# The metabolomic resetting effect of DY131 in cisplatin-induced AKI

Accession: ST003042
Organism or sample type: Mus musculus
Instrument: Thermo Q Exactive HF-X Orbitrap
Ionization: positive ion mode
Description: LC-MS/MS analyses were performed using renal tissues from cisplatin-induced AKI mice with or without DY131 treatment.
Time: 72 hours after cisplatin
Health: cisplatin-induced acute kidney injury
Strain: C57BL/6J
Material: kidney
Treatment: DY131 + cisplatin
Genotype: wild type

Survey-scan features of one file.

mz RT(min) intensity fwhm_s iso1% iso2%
135.1 11.48 1.8e4 49 - -
233.9 11.48 7.9e3 9 - -
72.1 11.49 7.0e3 9 - -
95.1 11.51 4.9e4 5 - -
352.3 11.51 8.0e3 5 - -
284.1 11.51 7.1e3 12 - -
137.0 11.52 2.5e5 32 - -
187.1 11.52 5.8e4 17 - -
163.1 11.52 2.1e4 28 - -
91.1 11.52 1.8e4 25 - -
200.1 11.52 1.3e4 27 - -
160.1 11.52 1.0e4 57 - -
196.1 11.52 7.8e3 19 - -
320.1 11.52 6.6e3 14 - -
236.1 11.54 2.8e4 28 - -
190.1 11.54 7.6e3 44 - -
288.3 11.56 2.3e5 8 16 -
179.1 11.56 2.8e4 4 - -
184.1 11.56 1.4e4 24 - -
104.1 11.57 2.4e5 9 - -
194.2 11.57 1.3e5 9 - -
153.1 11.57 9.2e4 59 - -
113.1 11.57 4.7e4 10 - -
95.1 11.57 4.4e4 4 - -
213.2 11.57 2.2e4 20 - -
240.9 11.57 8.7e3 36 - -
324.1 11.57 7.3e3 11 - -
298.1 11.57 6.8e3 9 - -
612.2 11.57 5.4e3 7 - -
169.1 11.59 2.1e5 4 - -
80.0 11.59 3.8e4 59 - -
85.1 11.59 3.2e4 9 - -
236.1 11.59 2.8e4 5 - -
265.1 11.59 1.1e4 10 - -
313.2 11.59 8.1e3 8 - -
329.2 11.59 7.7e3 11 - -
278.1 11.59 6.6e3 9 - -
302.1 11.60 7.3e3 9 - -
179.1 11.62 2.4e4 9 - -
106.1 11.62 2.4e4 5 - -
